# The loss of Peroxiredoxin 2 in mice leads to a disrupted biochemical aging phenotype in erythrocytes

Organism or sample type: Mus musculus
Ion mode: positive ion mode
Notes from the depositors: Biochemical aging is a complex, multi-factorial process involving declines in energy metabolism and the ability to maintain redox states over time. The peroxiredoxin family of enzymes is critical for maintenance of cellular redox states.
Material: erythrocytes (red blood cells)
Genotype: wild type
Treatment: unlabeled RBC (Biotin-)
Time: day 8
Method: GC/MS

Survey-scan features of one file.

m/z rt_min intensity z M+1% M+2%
58.1 7.04 1.7e5 - - -
172.3 7.04 1.1e5 - - -
98.3 7.04 1.0e5 - - -
170.1 7.04 8.8e4 - - -
96.1 7.04 7.0e4 - - -
68.6 7.05 6.9e4 - - -
66.0 7.05 6.2e4 - - -
149.1 7.06 8.1e4 - - -
120.0 7.06 6.3e4 - - -
131.2 7.07 8.0e4 - - -
206.1 7.07 6.5e4 - - -
191.2 7.08 8.9e4 - - -
155.1 7.08 7.6e4 - - -
99.2 7.08 8.6e4 - - -
209.1 7.09 1.0e5 - - -
82.2 7.10 8.0e4 - - -
120.2 7.10 6.4e4 - - -
56.1 7.10 1.7e5 - - -
69.0 7.10 1.6e5 - - -
111.2 7.10 1.4e5 - - -
296.2 7.10 9.6e4 1 27 12
68.0 7.10 7.4e4 - - -
292.2 7.11 1.5e5 - - -
133.0 7.11 9.2e4 - - -
146.1 7.11 8.2e4 - - -
203.1 7.11 7.5e4 - - -
267.1 7.11 7.3e4 1 27 -
291.2 7.11 2.4e5 - - -
100.0 7.11 1.8e5 - - -
101.1 7.11 1.6e5 - - -
57.1 7.11 1.2e5 - - -
131.1 7.11 1.1e5 - - -
116.4 7.11 1.1e5 - - -
202.3 7.11 1.1e5 - - -
59.1 7.11 1.0e5 - - -
293.3 7.11 8.6e4 - - -
128.1 7.11 8.4e4 - - -
71.3 7.11 7.7e4 - - -
130.1 7.11 7.3e4 - - -
193.1 7.12 6.5e4 - - -
